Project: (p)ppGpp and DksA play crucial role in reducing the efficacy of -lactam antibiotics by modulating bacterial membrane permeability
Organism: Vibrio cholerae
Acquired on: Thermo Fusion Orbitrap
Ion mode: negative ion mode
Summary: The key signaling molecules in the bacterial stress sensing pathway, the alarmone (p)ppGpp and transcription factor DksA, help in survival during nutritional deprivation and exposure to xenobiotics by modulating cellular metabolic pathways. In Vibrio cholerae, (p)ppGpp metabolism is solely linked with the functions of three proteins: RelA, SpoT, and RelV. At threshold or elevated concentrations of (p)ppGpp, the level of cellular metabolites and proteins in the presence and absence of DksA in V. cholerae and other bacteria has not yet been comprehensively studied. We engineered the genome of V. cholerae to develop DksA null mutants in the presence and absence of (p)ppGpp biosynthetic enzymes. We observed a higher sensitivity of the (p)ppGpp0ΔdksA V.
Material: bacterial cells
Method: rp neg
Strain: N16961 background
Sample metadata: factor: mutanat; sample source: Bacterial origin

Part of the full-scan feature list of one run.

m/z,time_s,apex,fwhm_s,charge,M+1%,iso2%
427.0009,575,2.5e4,48,-,-,-
475.0194,575,2.4e4,45,-,-,-
476.9979,575,2.2e4,50,-,-,-
547.0573,575,2.0e4,45,-,-,-
627.0278,575,1.8e4,64,-,-,-
489.0354,575,1.8e4,27,-,-,-
673.0306,575,1.7e4,34,-,-,-
467.0332,575,1.7e4,48,-,-,-
418.9762,575,1.6e4,23,-,-,-
441.0164,575,1.6e4,34,-,-,-
549.0359,575,1.5e4,30,-,-,-
663.0089,575,1.4e4,57,-,-,-
416.9966,577,3.6e4,37,-,-,-
356.9793,577,3.6e4,41,-,-,-
493.0101,577,3.5e4,43,-,-,-
615.0449,577,3.5e4,34,-,-,-
449.1501,577,3.3e4,12,-,-,-
565.0478,577,3.3e4,43,-,-,-
479.0135,577,2.7e4,54,-,-,-
444.9915,577,2.7e4,37,-,-,-
431.0121,577,2.7e4,23,-,-,-
412.9854,577,2.6e4,52,-,-,-
450.9824,577,2.6e4,43,-,-,-
553.0112,577,2.5e4,57,-,-,-
413.0044,577,2.4e4,77,-,-,-
442.9953,577,2.3e4,59,-,-,-
438.9826,577,2.2e4,46,-,-,-
476.9795,577,2.0e4,43,-,-,-
378.9830,577,2.0e4,16,-,-,-
523.0195,577,1.9e4,39,-,-,-
336.9731,577,1.9e4,20,-,-,-
320.9779,577,1.8e4,30,-,-,-
598.9957,577,1.6e4,48,-,-,-
683.0325,579,3.8e4,34,-,-,-
471.0078,579,2.9e4,59,-,-,-
457.0093,579,2.9e4,34,-,-,-
348.9901,579,2.8e4,18,-,-,-
679.0211,579,2.7e4,37,-,-,-
545.0417,579,2.5e4,46,-,-,-
491.0134,579,2.3e4,50,-,-,-
459.0073,579,2.2e4,39,-,-,-
679.0565,579,2.2e4,34,-,-,-
406.9948,579,2.2e4,23,-,-,-
697.0115,579,2.0e4,39,-,-,-
395.0136,579,1.8e4,75,-,-,-
607.0385,579,1.7e4,29,-,-,-
657.0547,579,1.4e4,21,-,-,-
533.0049,581,3.7e4,61,-,-,-
632.9990,581,3.2e4,36,-,-,-
561.0168,581,3.2e4,36,-,-,-
552.9919,581,3.1e4,37,-,-,-
404.9969,581,3.0e4,41,-,-,-
577.0114,581,2.8e4,54,-,-,-
341.1794,581,2.7e4,9,-,-,-
595.0386,581,2.7e4,41,-,-,-
414.9817,581,2.6e4,18,-,-,-
661.0305,581,2.4e4,32,-,-,-
571.0019,581,2.4e4,52,-,-,-
568.9866,581,2.4e4,46,-,-,-
595.0019,581,2.4e4,48,-,-,-
693.0366,581,2.4e4,32,-,-,-
711.0276,581,2.3e4,32,-,-,-
559.0207,581,2.3e4,52,-,-,-
627.0450,581,2.1e4,41,-,-,-
659.0146,581,1.9e4,39,-,-,-
591.0266,581,1.8e4,50,-,-,-
521.0229,581,1.8e4,46,-,-,-
493.0293,581,1.7e4,45,-,-,-
563.0322,583,3.8e4,45,-,-,-
701.0234,583,3.7e4,34,-,-,-
529.0107,583,3.7e4,48,-,-,-
469.0091,583,3.6e4,30,-,-,-
647.0147,583,3.6e4,39,-,-,-
511.0006,583,3.5e4,41,-,-,-
663.0264,583,3.3e4,37,-,-,-
521.0049,583,3.2e4,48,-,-,-
531.0260,583,3.2e4,52,-,-,-
697.0481,583,2.9e4,30,-,-,-
611.0140,583,2.9e4,39,-,-,-
647.0503,583,2.8e4,30,-,-,-
526.9952,583,2.8e4,41,-,-,-
434.9873,583,2.7e4,41,-,-,-
538.9955,583,2.7e4,46,-,-,-
715.0388,583,2.6e4,32,-,-,-
597.0543,583,2.5e4,34,-,-,-
562.9956,583,2.5e4,59,-,-,-
495.0076,583,2.5e4,61,-,-,-
451.0189,583,2.5e4,41,-,-,-
677.0420,583,2.5e4,32,-,-,-
609.0176,583,2.4e4,50,-,-,-
543.0262,583,2.3e4,52,-,-,-
532.9858,583,2.3e4,41,-,-,-
719.0137,583,2.2e4,37,-,-,-
643.0204,583,2.2e4,45,-,-,-
595.0217,583,2.2e4,68,-,-,-
660.4608,583,2.1e4,46,-,-,-
650.9903,583,2.1e4,32,-,-,-
625.0294,583,2.0e4,39,-,-,-
567.0267,583,1.9e4,46,-,-,-
653.0052,583,1.9e4,37,-,-,-
612.9930,583,1.9e4,41,-,-,-
577.0476,583,1.8e4,46,-,-,-
517.0300,583,1.8e4,50,-,-,-
509.0235,583,1.8e4,64,-,-,-
661.0663,583,1.7e4,21,-,-,-
699.0077,583,1.7e4,34,-,-,-
649.0302,583,1.7e4,39,-,-,-
536.9807,583,1.7e4,39,-,-,-
483.0247,583,1.5e4,25,-,-,-
573.0363,583,1.5e4,14,-,-,-
541.0300,583,1.5e4,43,-,-,-
709.0483,583,1.4e4,29,-,-,-
613.0294,584,3.7e4,37,-,-,-
665.0416,584,3.5e4,32,-,-,-
497.0043,584,3.2e4,52,-,-,-
449.0031,584,3.2e4,34,-,-,-
514.9950,584,3.0e4,50,-,-,-
482.9886,584,3.0e4,52,-,-,-
506.9890,584,3.0e4,37,-,-,-
600.9929,584,2.9e4,36,-,-,-
525.0163,584,2.9e4,39,-,-,-
520.9856,584,2.9e4,39,-,-,-
629.0241,584,2.8e4,46,-,-,-
545.0048,584,2.8e4,54,-,-,-
665.0053,584,2.7e4,37,-,-,-
478.9943,584,2.7e4,37,-,-,-
511.0198,584,2.6e4,50,-,-,-
533.0221,584,2.6e4,32,-,-,-
430.9952,584,2.6e4,70,-,-,-
513.0176,584,2.6e4,82,-,-,-
509.0042,584,2.5e4,45,-,-,-
461.0039,584,2.5e4,54,-,-,-
425.0046,584,2.5e4,57,-,-,-
558.9827,584,2.5e4,39,-,-,-
603.0083,584,2.4e4,41,-,-,-
535.0203,584,2.4e4,52,-,-,-
507.0256,584,2.4e4,37,-,-,-
629.0600,584,2.4e4,25,-,-,-
477.0169,584,2.4e4,57,-,-,-
527.0140,584,2.3e4,57,-,-,-
611.0333,584,2.3e4,46,-,-,-
627.0082,584,2.2e4,45,-,-,-
629.0048,584,2.2e4,43,-,-,-
607.0203,584,2.2e4,39,-,-,-
575.0145,584,2.2e4,59,-,-,-
488.9795,584,2.2e4,34,-,-,-
494.9887,584,2.1e4,43,-,-,-
635.0145,584,2.1e4,45,-,-,-
659.0512,584,2.1e4,36,-,-,-
495.0269,584,2.0e4,71,-,-,-
576.9921,584,2.0e4,36,-,-,-
645.0183,584,2.0e4,62,-,-,-
620.9987,584,2.0e4,39,-,-,-
675.0453,584,1.9e4,34,-,-,-
539.0323,584,1.9e4,37,-,-,-
575.0324,584,1.9e4,32,-,-,-
588.9923,584,1.9e4,36,-,-,-
580.9870,584,1.8e4,34,-,-,-
593.0425,584,1.8e4,46,-,-,-
398.9874,584,1.8e4,21,-,-,-
613.0122,584,1.8e4,73,-,-,-
631.0028,584,1.7e4,64,-,-,-
581.0425,584,1.7e4,21,-,-,-
729.0178,584,1.7e4,39,-,-,-
542.9888,584,1.7e4,39,-,-,-
571.0387,584,1.7e4,32,-,-,-
474.9823,584,1.7e4,39,-,-,-
675.0267,584,1.7e4,39,-,-,-
460.9863,584,1.7e4,54,-,-,-
623.0327,584,1.6e4,20,-,-,-
691.0211,584,1.6e4,39,-,-,-
459.3270,584,1.6e4,14,-,-,-
682.9966,584,1.5e4,43,-,-,-
687.0076,586,3.3e4,37,-,-,-
456.9914,586,2.7e4,62,-,-,-
681.0170,586,2.6e4,41,-,-,-
918.4709,586,2.5e4,46,-,-,-
617.0239,586,2.3e4,39,-,-,-
599.0335,586,2.3e4,32,-,-,-
393.1720,586,2.0e4,57,-,-,-
462.9824,586,1.9e4,39,-,-,-
661.0110,586,1.9e4,45,-,-,-
641.0238,586,1.8e4,43,-,-,-
824.4681,586,1.8e4,36,-,-,-
677.0249,586,1.6e4,29,-,-,-
608.9988,586,1.5e4,41,-,-,-
524.9806,586,1.5e4,21,-,-,-
667.0211,586,1.5e4,39,-,-,-
579.0634,586,1.4e4,29,-,-,-
585.0540,586,1.3e4,14,-,-,-
258.9161,586,1.3e4,11,-,-,-
487.0001,588,3.3e4,39,-,-,-
539.0136,588,2.5e4,39,-,-,-
489.0158,588,2.3e4,36,-,-,-
695.0326,588,2.3e4,34,-,-,-
644.9990,588,1.8e4,37,-,-,-
677.0056,588,1.5e4,39,-,-,-
402.9808,588,1.5e4,34,-,-,-
649.0107,590,3.4e4,37,-,-,-
590.9888,590,3.4e4,36,-,-,-
475.0003,590,3.1e4,34,-,-,-
645.0357,590,2.6e4,36,-,-,-
733.0295,590,2.3e4,34,-,-,-
422.9875,590,2.2e4,34,-,-,-
601.0104,590,2.2e4,36,-,-,-
530.9891,590,1.8e4,62,-,-,-
657.0359,590,1.7e4,32,-,-,-
556.9865,590,1.6e4,29,-,-,-
631.0396,590,1.5e4,21,-,-,-
547.0374,590,1.4e4,21,-,-,-
579.0075,592,3.5e4,39,-,-,-
410.9877,592,3.3e4,27,-,-,-
249.1531,592,3.2e4,11,-,-,-
466.9938,592,3.0e4,39,-,-,-
543.0072,592,2.9e4,45,-,-,-
507.0069,592,2.9e4,37,-,-,-
528.9916,592,2.6e4,37,-,-,-
602.9889,592,2.5e4,32,-,-,-
589.0294,592,2.2e4,36,-,-,-
500.9795,592,2.1e4,45,-,-,-
614.9893,592,1.9e4,36,-,-,-
544.9858,592,1.9e4,34,-,-,-
582.9831,592,1.9e4,29,-,-,-
515.0313,592,1.6e4,30,-,-,-
672.9926,592,1.6e4,32,-,-,-
512.9793,592,1.5e4,16,-,-,-
704.9986,592,1.5e4,30,-,-,-
527.0315,592,1.4e4,25,-,-,-
653.0425,592,1.3e4,32,-,-,-
585.0345,592,1.2e4,30,-,-,-
727.0390,592,1.2e4,34,-,-,-
551.0130,593,3.3e4,36,-,-,-
596.9982,593,3.3e4,39,-,-,-
564.9920,593,3.3e4,37,-,-,-
378.9810,593,3.0e4,9,-,-,-
519.0070,593,2.9e4,39,-,-,-
559.0013,593,2.8e4,32,-,-,-
569.0035,593,2.8e4,37,-,-,-
512.9983,593,2.7e4,61,-,-,-
541.0105,593,2.5e4,39,-,-,-
593.0232,593,2.4e4,41,-,-,-
571.0193,593,2.3e4,32,-,-,-
484.9846,593,2.2e4,34,-,-,-
358.9748,593,2.1e4,11,-,-,-
516.9929,593,2.1e4,77,-,-,-
553.0283,593,1.6e4,23,-,-,-
603.0256,593,1.6e4,27,-,-,-
565.0279,593,1.6e4,25,-,-,-
621.0165,593,1.6e4,29,-,-,-
641.0049,593,1.5e4,32,-,-,-
615.0262,593,1.4e4,30,-,-,-
641.0606,593,1.3e4,20,-,-,-
729.0547,593,1.1e4,16,-,-,-
548.9981,595,2.9e4,46,-,-,-
499.0023,595,2.7e4,82,-,-,-
524.9979,595,2.7e4,43,-,-,-
634.9950,595,2.5e4,39,-,-,-
585.0175,595,2.4e4,45,-,-,-
581.0047,595,2.4e4,48,-,-,-
583.0193,595,2.4e4,45,-,-,-
589.0103,595,2.4e4,39,-,-,-
557.0046,595,2.3e4,55,-,-,-
448.9863,595,2.1e4,71,-,-,-
557.0235,595,2.1e4,55,-,-,-
501.0169,595,2.1e4,62,-,-,-
625.0112,595,2.0e4,43,-,-,-
751.0201,595,2.0e4,34,-,-,-
545.0238,595,2.0e4,77,-,-,-
591.0082,595,1.8e4,43,-,-,-
593.0054,595,1.8e4,62,-,-,-
573.0172,595,1.7e4,32,-,-,-
621.0355,595,1.6e4,34,-,-,-
546.9822,595,1.6e4,21,-,-,-
496.9852,595,1.5e4,32,-,-,-
731.0137,595,1.5e4,23,-,-,-
653.0234,595,1.5e4,18,-,-,-
640.9869,595,1.4e4,25,-,-,-
643.0019,595,1.4e4,34,-,-,-
555.0261,595,1.3e4,23,-,-,-
550.9768,595,1.1e4,20,-,-,-
531.0080,597,3.3e4,71,-,-,-
667.0014,597,2.0e4,32,-,-,-
639.0265,597,1.9e4,36,-,-,-
713.0235,597,1.9e4,41,-,-,-
603.0446,597,1.7e4,20,-,-,-
566.9888,597,1.7e4,39,-,-,-
570.9831,597,1.6e4,29,-,-,-
633.0170,597,1.3e4,32,-,-,-
554.9887,597,1.3e4,25,-,-,-
577.0292,597,1.3e4,20,-,-,-
510.9824,597,1.1e4,20,-,-,-
772.4671,599,3.0e4,36,1,55,-
504.9912,599,2.7e4,36,-,-,-
563.0145,599,2.2e4,68,-,-,-
536.9981,599,2.2e4,41,-,-,-
607.0011,599,1.9e4,36,-,-,-
646.9955,599,1.4e4,25,-,-,-
855.4625,599,1.2e4,20,-,-,-
610.9956,599,1.2e4,25,-,-,-
609.0359,599,1.0e4,18,-,-,-
472.9844,600,2.9e4,34,-,-,-
560.9979,600,2.5e4,45,-,-,-
492.9916,600,2.4e4,43,-,-,-
813.4900,600,2.3e4,36,-,-,-
799.4865,600,2.2e4,39,-,-,-
657.0176,600,1.8e4,48,-,-,-
693.0173,600,1.6e4,41,-,-,-
574.9952,600,1.6e4,41,-,-,-
452.9779,600,1.4e4,25,-,-,-
778.5074,600,1.3e4,30,-,-,-
578.9882,600,1.3e4,27,-,-,-
675.0077,600,1.2e4,21,-,-,-
651.0076,600,1.2e4,21,-,-,-
277.1447,602,2.0e4,7,-,-,-
695.0142,602,1.1e4,16,-,-,-
735.4819,602,1.0e4,14,-,-,-
428.9782,604,1.7e4,9,-,-,-
671.0331,604,1.6e4,32,-,-,-
619.0010,604,1.6e4,25,-,-,-
141.0556,604,9.8e3,16,-,-,-
777.5041,606,3.4e4,39,-,-,-
586.9943,606,1.9e4,25,-,-,-
743.5431,606,1.8e4,32,-,-,-
785.4587,606,1.6e4,30,-,-,-
522.9820,606,1.4e4,23,-,-,-
815.5072,606,1.3e4,25,-,-,-
683.0134,606,1.3e4,18,-,-,-
440.9782,606,1.3e4,18,-,-,-
401.0057,606,1.1e4,14,-,-,-
338.9885,606,1.0e4,16,-,-,-
483.2730,608,3.1e4,29,-,-,-
632.4300,608,3.0e4,20,1,32,-
722.5069,608,2.5e4,34,-,-,-
639.0071,608,1.6e4,30,-,-,-
377.2730,608,1.4e4,23,-,-,-
228.9906,608,1.4e4,32,-,-,-
320.9980,608,1.2e4,27,-,-,-
744.5567,608,1.1e4,16,-,-,-
490.9754,608,1.0e4,9,-,-,-
269.2124,609,2.5e4,9,-,-,-
130.9835,609,1.3e4,29,-,-,-
283.0013,609,1.1e4,35,-,-,-
636.9911,609,9.0e3,16,-,-,-
676.4927,611,1.9e4,18,-,-,-
307.1376,611,1.3e4,11,-,-,-
509.2887,613,1.8e4,30,-,-,-
323.1068,616,3.0e4,9,-,-,-
954.6492,616,1.5e4,7,-,-,-
265.0117,616,1.5e4,9,-,-,-
379.1283,616,1.3e4,7,-,-,-
469.1101,616,9.9e3,7,-,-,-
102.3961,616,6.9e3,7,-,-,-
285.2068,616,5.9e3,12,-,-,-
264.0065,618,3.3e4,7,-,-,-
395.1058,618,1.6e4,9,-,-,-
530.5625,618,1.1e4,7,-,-,-
325.1037,618,8.1e3,7,-,-,-
269.2122,622,3.1e4,9,-,-,-
70.1168,622,1.9e4,9,-,-,-
271.2271,622,8.6e3,12,-,-,-
604.2660,623,1.5e4,9,-,-,-
265.0101,625,2.8e4,9,-,-,-
433.1279,625,2.5e4,11,-,-,-
382.1307,627,1.3e4,9,-,-,-
298.5213,627,9.3e3,9,-,-,-
295.7944,627,9.2e3,9,-,-,-
371.2440,627,8.4e3,16,-,-,-
188.9981,627,5.8e3,12,-,-,-
92.0076,627,5.1e3,9,-,-,-
785.5152,629,3.1e4,21,1,26,-
813.4902,629,1.3e4,19,-,-,-
321.1531,629,1.2e4,25,-,-,-
730.5397,629,1.1e4,19,-,-,-
744.5561,629,7.8e3,21,-,-,-
659.4664,629,7.4e3,39,-,-,-
779.5195,629,7.1e3,25,-,-,-
289.0083,629,6.3e3,18,-,-,-
329.0036,629,6.1e3,11,-,-,-
900.5020,629,6.1e3,27,-,-,-
675.0078,629,5.7e3,14,-,-,-
171.0662,629,5.6e3,18,-,-,-
178.9936,629,5.6e3,14,-,-,-
631.0022,629,5.5e3,14,-,-,-
257.0051,629,5.3e3,11,-,-,-
549.0166,629,5.2e3,12,-,-,-
607.0208,629,4.8e3,21,-,-,-
678.4720,631,2.7e4,14,1,55,-
702.4721,631,1.9e4,12,1,47,-
788.4782,631,1.9e4,23,-,-,-
617.4189,631,1.3e4,19,1,42,-
238.9950,631,8.5e3,91,-,-,-
761.4597,631,8.1e3,19,-,-,-
673.4817,631,8.1e3,12,-,-,-
563.0147,631,6.8e3,14,-,-,-
581.0050,631,6.7e3,18,-,-,-
853.5027,631,6.6e3,11,-,-,-
622.9949,631,6.1e3,12,-,-,-
563.0328,631,5.9e3,14,-,-,-
613.0119,631,5.9e3,14,-,-,-
560.9985,631,5.7e3,11,-,-,-
